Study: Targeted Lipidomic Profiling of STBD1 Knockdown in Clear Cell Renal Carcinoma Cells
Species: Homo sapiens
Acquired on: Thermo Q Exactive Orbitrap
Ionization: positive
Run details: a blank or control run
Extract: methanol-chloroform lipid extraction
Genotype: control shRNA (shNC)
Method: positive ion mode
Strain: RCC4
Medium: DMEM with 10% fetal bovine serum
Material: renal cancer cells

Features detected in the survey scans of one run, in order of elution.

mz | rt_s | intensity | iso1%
502.348 | 77 | 7.1e4 | -
655.315 | 77 | 5.9e4 | -
272.294 | 79 | 2.8e5 | -
528.410 | 79 | 1.6e5 | -
854.583 | 79 | 9.9e4 | -
660.489 | 79 | 9.2e4 | -
408.249 | 79 | 9.0e4 | -
240.268 | 79 | 7.6e4 | -
568.340 | 80 | 1.0e5 | -
360.311 | 80 | 9.1e4 | -
372.311 | 80 | 6.2e4 | -
328.321 | 82 | 2.4e5 | 28
484.385 | 82 | 1.1e5 | -
532.384 | 82 | 1.0e5 | -
372.347 | 82 | 9.1e4 | -
488.358 | 82 | 8.4e4 | -
328.358 | 82 | 7.8e4 | -
471.379 | 82 | 7.0e4 | -
493.361 | 82 | 5.5e4 | -
329.316 | 82 | 4.7e4 | -
344.316 | 83 | 1.2e5 | -
427.068 | 83 | 1.1e5 | -
526.293 | 83 | 1.0e5 | -
810.557 | 83 | 1.0e5 | -
440.358 | 83 | 8.7e4 | -
330.300 | 83 | 7.7e4 | -
360.347 | 83 | 7.4e4 | -
339.289 | 83 | 6.1e4 | -
444.332 | 83 | 5.5e4 | -
408.287 | 83 | 4.6e4 | -
400.306 | 83 | 3.9e4 | -
296.306 | 83 | 3.0e4 | -
379.305 | 83 | 2.8e4 | -
722.505 | 85 | 1.3e5 | 47
501.499 | 85 | 1.2e5 | -
442.389 | 85 | 1.1e5 | 28
494.324 | 85 | 1.1e5 | -
766.531 | 85 | 1.0e5 | 55
547.269 | 85 | 9.6e4 | -
554.288 | 85 | 9.6e4 | -
762.558 | 85 | 8.6e4 | -
544.340 | 85 | 8.0e4 | -
585.225 | 85 | 7.7e4 | -
396.332 | 85 | 5.9e4 | -
398.327 | 85 | 5.6e4 | -
392.313 | 85 | 5.1e4 | -
411.094 | 85 | 4.9e4 | -
806.583 | 85 | 4.6e4 | -
523.482 | 85 | 4.4e4 | -
374.326 | 85 | 4.1e4 | -
423.307 | 85 | 3.3e4 | -
316.321 | 86 | 2.6e5 | 21
426.313 | 86 | 1.3e5 | 24
502.293 | 86 | 1.2e5 | 30
718.532 | 86 | 1.2e5 | -
394.329 | 86 | 7.0e4 | -
283.146 | 86 | 4.6e4 | -
464.371 | 86 | 4.5e4 | -
410.303 | 86 | 3.3e4 | -
592.541 | 86 | 2.5e4 | -
390.337 | 88 | 3.5e5 | 25
440.329 | 88 | 3.0e5 | 34
630.479 | 88 | 1.8e5 | 35
674.505 | 88 | 1.6e5 | 36
678.479 | 88 | 1.5e5 | 36
634.453 | 88 | 1.5e5 | 34
530.288 | 88 | 1.4e5 | 25
420.345 | 88 | 9.6e4 | 30
570.356 | 88 | 8.4e4 | 36
520.340 | 88 | 7.4e4 | 30
528.309 | 88 | 6.0e4 | -
298.274 | 88 | 4.6e4 | -
507.369 | 88 | 3.8e4 | 49
441.189 | 88 | 3.6e4 | -
335.279 | 88 | 3.4e4 | -
384.266 | 88 | 2.2e4 | -
524.299 | 88 | 2.0e4 | -
226.900 | 88 | 1.9e4 | -
412.298 | 88 | 1.8e4 | -
573.408 | 88 | 1.8e4 | -
398.363 | 90 | 4.5e5 | 25
586.453 | 90 | 2.1e5 | 35
590.427 | 90 | 1.7e5 | 34
470.351 | 90 | 5.4e4 | 65
878.641 | 90 | 4.5e4 | 49
425.214 | 90 | 4.3e4 | -
376.318 | 90 | 4.2e4 | -
485.357 | 90 | 4.2e4 | 59
529.382 | 90 | 2.7e4 | -
324.251 | 90 | 2.5e4 | -
908.651 | 90 | 2.5e4 | -
336.230 | 90 | 2.1e4 | -
478.293 | 90 | 2.1e4 | -
377.164 | 90 | 1.9e4 | -
217.105 | 90 | 1.9e4 | -
213.112 | 90 | 1.9e4 | -
282.279 | 91 | 2.6e5 | 23
542.427 | 91 | 2.3e5 | 30
482.324 | 91 | 1.9e5 | 28
258.243 | 91 | 9.4e4 | -
